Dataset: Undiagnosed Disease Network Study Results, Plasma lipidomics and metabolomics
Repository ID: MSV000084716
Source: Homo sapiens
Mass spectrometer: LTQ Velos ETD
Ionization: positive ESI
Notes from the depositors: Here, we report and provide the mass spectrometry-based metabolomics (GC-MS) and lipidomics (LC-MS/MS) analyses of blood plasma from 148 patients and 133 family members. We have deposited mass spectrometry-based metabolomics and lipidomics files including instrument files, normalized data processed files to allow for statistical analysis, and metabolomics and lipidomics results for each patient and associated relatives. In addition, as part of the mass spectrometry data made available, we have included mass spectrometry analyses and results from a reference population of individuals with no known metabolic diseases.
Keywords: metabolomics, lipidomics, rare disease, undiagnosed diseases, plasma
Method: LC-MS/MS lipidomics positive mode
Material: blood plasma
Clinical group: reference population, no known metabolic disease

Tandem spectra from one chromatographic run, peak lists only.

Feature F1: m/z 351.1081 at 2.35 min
{"peaks": [[123.167, 6], [137.012, 4], [149.126, 4], [211.212, 4], [249.230, 6], [251.205, 5], [263.248, 4], [287.182, 3], [289.250, 12], [291.264, 14], [293.270, 12], [305.183, 12], [307.152, 6], [309.317, 7], [315.203, 12], [323.296, 3], [332.191, 6], [333.251, 100]]}

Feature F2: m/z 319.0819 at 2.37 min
{"peaks": [[99.121, 6], [109.140, 7], [123.136, 5], [151.084, 9], [157.124, 11], [158.144, 6], [181.032, 6], [191.167, 5], [241.179, 6], [259.227, 6], [261.223, 7], [273.172, 13], [277.145, 8], [283.218, 15], [291.207, 10], [300.211, 9], [301.178, 79], [302.155, 100]]}

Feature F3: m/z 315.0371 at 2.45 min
{"peaks": [[169.086, 5], [181.157, 6], [185.137, 3], [187.132, 8], [219.095, 8], [227.148, 4], [237.214, 4], [254.274, 3], [255.158, 19], [269.319, 18], [273.164, 6], [279.173, 9], [282.998, 90], [287.117, 28], [296.341, 7], [297.153, 100], [298.178, 19], [300.190, 4]]}

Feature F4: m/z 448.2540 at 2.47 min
{"peaks": [[97.054, 12], [99.044, 13], [109.035, 12], [111.140, 10], [113.106, 15], [115.057, 17], [122.969, 15], [141.090, 14], [156.991, 15], [169.066, 24], [318.210, 33], [371.097, 14], [395.148, 23], [397.181, 10], [413.213, 35], [429.331, 12], [430.408, 52], [431.294, 100]]}

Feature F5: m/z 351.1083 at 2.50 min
{"peaks": [[123.125, 14], [179.052, 9], [193.239, 6], [218.198, 7], [223.031, 8], [237.135, 21], [249.066, 8], [251.168, 16], [263.093, 20], [289.192, 13], [291.132, 30], [293.158, 24], [305.173, 16], [307.217, 9], [309.105, 10], [315.257, 11], [319.101, 8], [333.174, 100]]}

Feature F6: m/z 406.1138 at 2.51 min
{"peaks": [[99.022, 16], [114.028, 55], [123.062, 13], [157.137, 14], [169.156, 11], [291.183, 12], [305.190, 18], [317.246, 24], [318.208, 15], [329.174, 11], [345.231, 14], [346.183, 11], [347.226, 16], [361.274, 12], [371.199, 34], [387.261, 59], [388.305, 68], [389.186, 100]]}

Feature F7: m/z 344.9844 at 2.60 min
{"peaks": [[104.992, 66], [180.978, 8], [262.901, 3], [262.982, 100], [313.022, 4]]}

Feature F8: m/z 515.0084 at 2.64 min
{"peaks": [[104.992, 32], [186.996, 100], [268.917, 5], [268.999, 48]]}

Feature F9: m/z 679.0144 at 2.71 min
{"peaks": [[104.992, 5], [128.954, 3], [186.996, 24], [268.917, 6], [268.999, 100], [350.919, 20], [351.002, 3], [432.923, 3], [433.004, 3]]}

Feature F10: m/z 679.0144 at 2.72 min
{"peaks": [[433.041, 2], [514.401, 9], [515.015, 100], [549.267, 3], [596.946, 41], [619.280, 4], [661.342, 3]]}

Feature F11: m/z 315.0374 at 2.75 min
{"peaks": [[155.083, 9], [181.074, 14], [183.100, 14], [187.118, 15], [209.161, 10], [211.093, 21], [225.162, 11], [227.077, 56], [233.051, 74], [241.036, 15], [255.040, 24], [257.178, 9], [269.164, 28], [271.063, 16], [283.024, 82], [287.079, 24], [297.156, 100], [298.218, 26]]}

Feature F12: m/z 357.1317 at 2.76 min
{"peaks": [[123.042, 4], [128.954, 2], [137.057, 2], [181.083, 3], [197.057, 5], [197.079, 4], [199.037, 9], [209.079, 5], [211.095, 2], [225.053, 27], [269.136, 5], [275.086, 5], [275.123, 3], [301.023, 2], [314.149, 2], [327.084, 2], [340.128, 2], [357.130, 100]]}

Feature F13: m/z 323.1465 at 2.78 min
{"peaks": [[122.998, 9], [137.033, 6], [193.060, 14], [207.143, 4], [209.026, 33], [221.127, 4], [223.067, 17], [235.118, 16], [241.000, 6], [245.063, 6], [249.037, 8], [251.107, 5], [263.059, 40], [265.094, 12], [277.178, 7], [291.094, 6], [305.149, 29], [323.142, 100]]}

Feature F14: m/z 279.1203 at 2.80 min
{"peaks": [[123.075, 10], [165.029, 7], [177.109, 8], [179.096, 6], [191.039, 46], [197.119, 7], [201.162, 7], [205.063, 16], [215.170, 6], [217.164, 10], [219.108, 23], [221.102, 27], [233.172, 17], [235.255, 7], [237.244, 7], [243.202, 14], [251.234, 8], [261.140, 100]]}

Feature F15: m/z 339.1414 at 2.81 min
{"peaks": [[123.028, 24], [137.024, 22], [181.185, 23], [193.077, 26], [207.114, 18], [209.043, 99], [223.062, 18], [225.045, 54], [235.118, 17], [239.065, 29], [251.184, 88], [257.037, 31], [265.122, 38], [267.110, 23], [279.148, 100], [281.115, 32], [321.191, 85], [322.211, 20]]}

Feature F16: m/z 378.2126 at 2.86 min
{"peaks": [[95.133, 21], [99.024, 56], [101.076, 25], [113.143, 36], [123.130, 27], [125.124, 16], [139.116, 12], [142.171, 17], [157.200, 42], [171.210, 12], [278.174, 12], [290.280, 12], [296.147, 14], [318.232, 36], [320.130, 11], [343.104, 28], [360.323, 100], [361.316, 83]]}

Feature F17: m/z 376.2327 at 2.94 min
{"peaks": [[97.125, 11], [99.026, 38], [111.016, 5], [113.079, 8], [115.030, 6], [123.134, 6], [125.159, 4], [127.099, 5], [141.147, 5], [155.159, 4], [157.064, 53], [169.216, 6], [171.097, 8], [299.156, 7], [316.174, 4], [341.197, 34], [358.263, 16], [359.177, 100]]}

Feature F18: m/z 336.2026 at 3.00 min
{"peaks": [[97.064, 100], [99.044, 54], [101.060, 63], [103.002, 41], [115.075, 58], [123.080, 65], [123.109, 31], [123.115, 34], [145.945, 39], [204.137, 49], [270.773, 37], [300.210, 46], [318.179, 52], [318.211, 88], [318.256, 45]]}

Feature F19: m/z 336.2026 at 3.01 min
{"peaks": [[99.112, 11], [101.054, 13], [113.099, 6], [123.139, 8], [131.107, 8], [137.028, 7], [151.142, 8], [206.169, 6], [222.240, 10], [274.259, 6], [276.196, 7], [277.119, 33], [292.293, 9], [294.259, 10], [300.360, 10], [301.280, 9], [318.271, 100], [319.286, 71]]}

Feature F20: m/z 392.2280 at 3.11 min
{"peaks": [[97.057, 27], [99.025, 34], [111.061, 13], [113.125, 25], [115.119, 17], [123.057, 13], [124.978, 11], [149.009, 11], [157.067, 36], [171.154, 12], [332.262, 11], [337.046, 42], [341.055, 14], [356.310, 12], [357.159, 36], [373.370, 14], [374.294, 73], [375.159, 100]]}

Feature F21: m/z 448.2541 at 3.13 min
{"peaks": [[97.119, 17], [99.001, 17], [101.041, 9], [109.081, 10], [111.099, 7], [113.052, 10], [115.068, 14], [123.119, 15], [141.181, 10], [157.026, 15], [169.078, 23], [204.120, 8], [318.184, 30], [371.284, 17], [388.167, 8], [413.129, 42], [430.413, 41], [431.231, 100]]}

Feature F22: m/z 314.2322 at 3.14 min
{"peaks": [[85.049, 14], [135.101, 3], [153.125, 6], [255.168, 75], [296.308, 4], [297.146, 7], [314.230, 100]]}

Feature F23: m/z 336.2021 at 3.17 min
{"peaks": [[95.073, 8], [97.121, 10], [99.052, 12], [101.057, 10], [113.055, 14], [115.116, 17], [130.985, 9], [141.146, 7], [206.265, 8], [222.032, 8], [276.174, 9], [277.190, 65], [278.238, 8], [285.132, 9], [300.224, 9], [301.179, 10], [318.126, 100], [319.129, 61]]}

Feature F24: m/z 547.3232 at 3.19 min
{"peaks": [[269.151, 5], [341.168, 6], [357.132, 22], [417.221, 48], [443.359, 5], [449.098, 10], [459.294, 10], [470.346, 6], [471.355, 7], [473.266, 8], [487.240, 13], [489.305, 12], [502.854, 6], [511.198, 8], [512.276, 20], [515.336, 10], [529.216, 100], [530.225, 92]]}

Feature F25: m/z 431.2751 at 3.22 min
{"peaks": [[97.088, 3], [99.075, 4], [111.118, 3], [113.047, 5], [123.072, 3], [157.142, 3], [169.060, 3], [171.075, 3], [227.093, 2], [302.280, 3], [355.175, 4], [372.233, 3], [381.274, 4], [387.306, 4], [397.364, 10], [414.167, 13], [415.267, 100]]}

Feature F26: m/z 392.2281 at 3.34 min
{"peaks": [[97.071, 13], [99.039, 22], [109.074, 10], [111.030, 9], [113.155, 28], [115.136, 10], [127.075, 12], [149.011, 10], [157.107, 22], [171.148, 10], [280.206, 10], [332.156, 16], [333.140, 11], [341.133, 13], [356.184, 14], [357.170, 31], [374.146, 75], [375.182, 100]]}

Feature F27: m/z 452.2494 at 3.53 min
{"peaks": [[97.060, 23], [99.072, 40], [113.057, 43], [115.017, 18], [123.103, 20], [157.088, 19], [169.157, 11], [337.249, 11], [388.247, 31], [392.219, 24], [394.237, 13], [395.175, 29], [396.102, 51], [418.338, 18], [433.290, 43], [434.295, 100], [435.289, 31], [443.748, 15]]}

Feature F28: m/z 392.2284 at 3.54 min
{"peaks": [[97.079, 16], [99.049, 27], [101.034, 8], [111.143, 12], [113.046, 21], [115.070, 15], [123.133, 12], [125.046, 7], [127.143, 12], [157.146, 24], [169.117, 9], [262.073, 9], [329.154, 13], [332.222, 7], [341.172, 12], [357.258, 39], [374.387, 68], [375.196, 100]]}

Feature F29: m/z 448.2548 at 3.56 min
{"peaks": [[97.033, 11], [99.112, 13], [109.114, 11], [110.993, 7], [113.057, 13], [115.040, 12], [123.039, 12], [141.156, 9], [157.127, 14], [169.039, 25], [318.154, 28], [371.171, 11], [381.312, 7], [385.144, 7], [388.088, 9], [413.108, 37], [430.424, 34], [431.225, 100]]}

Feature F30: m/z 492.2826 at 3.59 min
{"peaks": [[193.111, 8], [323.228, 8], [363.164, 23], [379.304, 17], [393.261, 13], [405.385, 17], [419.247, 9], [431.375, 11], [433.241, 38], [435.277, 9], [447.279, 9], [449.341, 8], [457.344, 9], [458.222, 9], [461.271, 10], [474.561, 29], [475.317, 100], [476.281, 27]]}

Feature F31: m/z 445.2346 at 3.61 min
{"peaks": [[253.195, 6], [301.140, 6], [313.094, 9], [325.224, 7], [329.192, 7], [341.215, 6], [357.259, 9], [371.099, 11], [385.144, 17], [387.334, 8], [399.316, 11], [409.401, 16], [410.375, 9], [426.362, 12], [427.325, 100], [428.268, 65], [429.212, 24], [436.824, 35]]}

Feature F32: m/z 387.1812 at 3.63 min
{"peaks": [[97.131, 5], [105.069, 100], [109.045, 2], [119.051, 6], [127.015, 17], [137.047, 2], [145.063, 4], [203.155, 2], [233.066, 5], [245.077, 4], [255.119, 4], [263.090, 15], [265.099, 8], [281.124, 46], [369.247, 12], [370.211, 5]]}

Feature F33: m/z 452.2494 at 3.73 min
{"peaks": [[97.073, 13], [99.103, 16], [113.134, 22], [123.146, 16], [141.054, 10], [157.130, 16], [321.244, 10], [322.198, 10], [388.266, 28], [392.214, 20], [394.267, 9], [395.177, 13], [396.143, 46], [417.287, 14], [433.270, 29], [434.259, 100], [435.254, 41], [452.253, 100]]}

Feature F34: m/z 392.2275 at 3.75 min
{"peaks": [[97.049, 15], [99.045, 24], [101.111, 8], [113.114, 20], [115.064, 13], [123.061, 10], [141.104, 8], [149.096, 13], [157.119, 26], [169.153, 8], [262.278, 9], [329.104, 16], [332.246, 12], [356.343, 8], [357.233, 37], [373.362, 9], [374.341, 59], [375.220, 100]]}

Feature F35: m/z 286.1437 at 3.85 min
{"peaks": [[183.171, 14], [201.099, 100], [269.122, 2]]}

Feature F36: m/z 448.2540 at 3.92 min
{"peaks": [[97.119, 13], [99.119, 11], [109.095, 12], [111.042, 11], [113.017, 13], [115.099, 15], [123.139, 15], [141.022, 12], [157.132, 13], [169.073, 25], [318.201, 36], [371.271, 13], [392.188, 13], [413.238, 36], [429.420, 13], [430.526, 47], [431.225, 100], [448.256, 38]]}

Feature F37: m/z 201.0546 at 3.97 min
{"peaks": [[113.021, 3], [140.071, 2], [141.086, 9], [143.090, 3], [155.106, 8], [159.008, 8], [159.953, 100], [165.208, 3], [171.073, 5], [173.162, 13], [178.042, 9], [182.894, 16], [184.215, 2]]}

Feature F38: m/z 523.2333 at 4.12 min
{"peaks": [[251.101, 15], [295.149, 18], [307.154, 18], [323.139, 28], [337.266, 14], [349.184, 20], [351.309, 17], [393.193, 35], [409.204, 32], [423.280, 18], [435.363, 18], [449.325, 20], [463.135, 61], [465.231, 100], [487.358, 22], [504.510, 31], [505.362, 100], [506.287, 19]]}

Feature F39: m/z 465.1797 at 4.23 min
{"peaks": [[331.174, 3], [377.121, 3], [387.199, 62], [409.156, 55], [433.206, 100], [447.317, 3]]}

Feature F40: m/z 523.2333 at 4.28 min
{"peaks": [[295.226, 9], [307.140, 13], [323.145, 11], [335.185, 12], [337.122, 11], [351.239, 12], [393.298, 16], [409.209, 13], [435.362, 13], [447.419, 8], [461.288, 8], [463.315, 35], [464.563, 9], [465.249, 100], [487.497, 9], [504.656, 19], [505.419, 67], [506.290, 10]]}

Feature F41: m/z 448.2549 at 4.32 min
{"peaks": [[97.067, 11], [99.052, 15], [109.068, 11], [113.090, 11], [115.063, 10], [123.119, 15], [141.096, 9], [157.039, 11], [169.045, 24], [204.211, 9], [318.270, 28], [371.291, 13], [391.257, 23], [392.186, 91], [413.076, 34], [429.461, 11], [430.412, 44], [431.269, 100]]}

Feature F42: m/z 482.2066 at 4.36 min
{"peaks": [[97.064, 40], [101.059, 50], [113.061, 45], [123.042, 100], [137.059, 30], [193.084, 70], [195.865, 35], [209.079, 45], [223.093, 54], [237.111, 54], [307.150, 41], [320.283, 42], [370.008, 31], [381.177, 34], [384.205, 31], [421.228, 35], [464.173, 50], [482.202, 96]]}

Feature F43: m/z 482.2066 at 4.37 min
{"peaks": [[123.015, 3], [237.186, 4], [251.119, 3], [295.232, 4], [323.161, 4], [351.263, 4], [352.242, 6], [367.165, 4], [393.314, 5], [421.298, 8], [422.180, 6], [423.211, 4], [424.317, 4], [447.296, 5], [463.281, 14], [464.438, 41], [465.210, 100], [473.519, 5]]}

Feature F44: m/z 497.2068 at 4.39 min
{"peaks": [[197.077, 13], [301.102, 2], [367.165, 2], [401.231, 43], [409.200, 2], [419.212, 100], [419.846, 3], [439.162, 2], [440.158, 7], [441.116, 7], [447.147, 21], [465.174, 58], [479.187, 32]]}

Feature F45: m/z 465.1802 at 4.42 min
{"peaks": [[331.199, 4], [377.109, 3], [387.218, 63], [409.136, 49], [433.202, 100], [433.933, 2]]}

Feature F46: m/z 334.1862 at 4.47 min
{"peaks": [[97.128, 10], [99.125, 9], [101.062, 12], [109.135, 7], [111.104, 4], [113.141, 10], [115.062, 10], [123.117, 6], [141.147, 4], [149.130, 7], [157.107, 7], [167.043, 8], [169.155, 9], [171.068, 8], [299.164, 6], [316.205, 20], [317.142, 46], [334.184, 100]]}

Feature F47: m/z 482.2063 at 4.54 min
{"peaks": [[123.090, 3], [237.150, 3], [294.233, 2], [295.250, 3], [351.353, 3], [367.238, 3], [381.238, 3], [393.369, 2], [419.368, 2], [421.321, 6], [422.263, 6], [423.186, 3], [446.390, 3], [447.367, 3], [463.452, 9], [465.277, 100], [472.850, 2], [473.957, 3]]}

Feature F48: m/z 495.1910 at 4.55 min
{"peaks": [[195.082, 2], [369.225, 12], [439.162, 100], [439.783, 3], [495.192, 35]]}

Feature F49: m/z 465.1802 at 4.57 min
{"peaks": [[331.175, 4], [377.120, 3], [387.218, 65], [409.132, 29], [433.149, 100], [433.790, 3]]}

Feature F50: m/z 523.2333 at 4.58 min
{"peaks": [[139.160, 4], [279.194, 5], [295.095, 3], [319.272, 3], [321.178, 5], [351.184, 3], [365.221, 7], [393.119, 11], [405.321, 5], [409.195, 6], [447.412, 5], [463.146, 21], [463.748, 5], [465.219, 100], [487.176, 4], [488.184, 4], [505.256, 26], [511.709, 4]]}

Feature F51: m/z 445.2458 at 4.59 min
{"peaks": [[123.117, 6], [241.181, 5], [255.087, 5], [313.260, 12], [315.179, 7], [325.278, 6], [357.203, 8], [381.148, 7], [385.211, 22], [387.187, 6], [399.368, 12], [409.302, 18], [410.283, 9], [426.491, 14], [427.282, 100], [428.306, 48], [429.109, 32], [436.873, 34]]}

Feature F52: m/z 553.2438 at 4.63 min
{"peaks": [[237.050, 4], [251.007, 4], [307.205, 4], [309.176, 6], [325.256, 5], [365.245, 7], [367.166, 4], [421.098, 5], [423.244, 12], [439.215, 4], [463.378, 6], [465.268, 9], [479.302, 5], [493.244, 13], [495.140, 100], [509.259, 5], [534.586, 4], [535.302, 19]]}

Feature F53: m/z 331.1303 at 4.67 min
{"peaks": [[83.119, 9], [101.094, 6], [175.017, 70], [181.131, 7], [227.134, 10], [231.102, 41], [253.124, 3], [271.162, 4], [275.104, 100], [295.257, 2], [301.123, 2], [312.309, 2], [313.217, 14], [314.230, 3]]}

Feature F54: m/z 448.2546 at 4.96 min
{"peaks": [[97.095, 11], [99.118, 14], [109.039, 11], [113.067, 15], [115.061, 12], [123.076, 15], [141.088, 9], [157.155, 13], [169.133, 23], [204.192, 10], [318.217, 25], [371.226, 11], [403.397, 9], [412.447, 10], [413.226, 31], [429.388, 29], [430.351, 48], [431.287, 100]]}

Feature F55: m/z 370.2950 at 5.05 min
{"peaks": [[85.049, 15], [157.115, 2], [191.179, 12], [209.194, 21], [227.194, 4], [241.222, 3], [255.131, 4], [311.280, 100], [352.275, 7], [353.299, 9]]}

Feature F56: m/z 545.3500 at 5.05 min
{"peaks": [[96.081, 100], [97.084, 29], [99.045, 7], [112.059, 5], [122.872, 5], [123.041, 11], [175.152, 5], [181.085, 8], [209.075, 5], [233.982, 5], [245.848, 5], [246.727, 5], [246.990, 5], [283.229, 5], [400.447, 4], [514.404, 5], [545.345, 16]]}

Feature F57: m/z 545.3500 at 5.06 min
{"peaks": [[283.165, 13], [355.202, 11], [387.278, 9], [394.205, 10], [413.325, 14], [415.121, 34], [455.398, 11], [457.323, 15], [468.489, 10], [469.371, 17], [485.186, 30], [487.379, 31], [501.378, 23], [509.572, 14], [510.439, 32], [526.742, 25], [527.411, 100], [528.327, 86]]}

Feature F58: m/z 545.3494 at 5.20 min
{"peaks": [[255.319, 11], [385.350, 13], [413.345, 11], [415.173, 26], [457.336, 24], [468.336, 16], [469.326, 15], [485.166, 35], [487.407, 22], [489.252, 15], [499.253, 13], [509.369, 24], [510.294, 31], [526.782, 27], [527.408, 100], [528.320, 74], [536.236, 36], [536.970, 15]]}

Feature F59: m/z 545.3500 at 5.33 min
{"peaks": [[300.024, 5], [321.679, 4], [322.330, 5], [341.028, 4], [343.795, 6], [415.282, 6], [457.309, 4], [485.167, 8], [487.273, 6], [501.333, 4], [509.292, 4], [510.246, 9], [513.405, 4], [526.677, 5], [527.371, 22], [528.309, 16], [536.177, 100], [536.938, 19]]}

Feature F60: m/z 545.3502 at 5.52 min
{"peaks": [[245.281, 6], [269.216, 5], [272.313, 80], [273.278, 100], [274.244, 14], [357.250, 8], [371.149, 5], [413.372, 5], [415.393, 8], [457.281, 6], [485.289, 14], [487.408, 14], [499.285, 7], [509.351, 7], [510.421, 12], [526.663, 8], [527.514, 48], [528.418, 24]]}
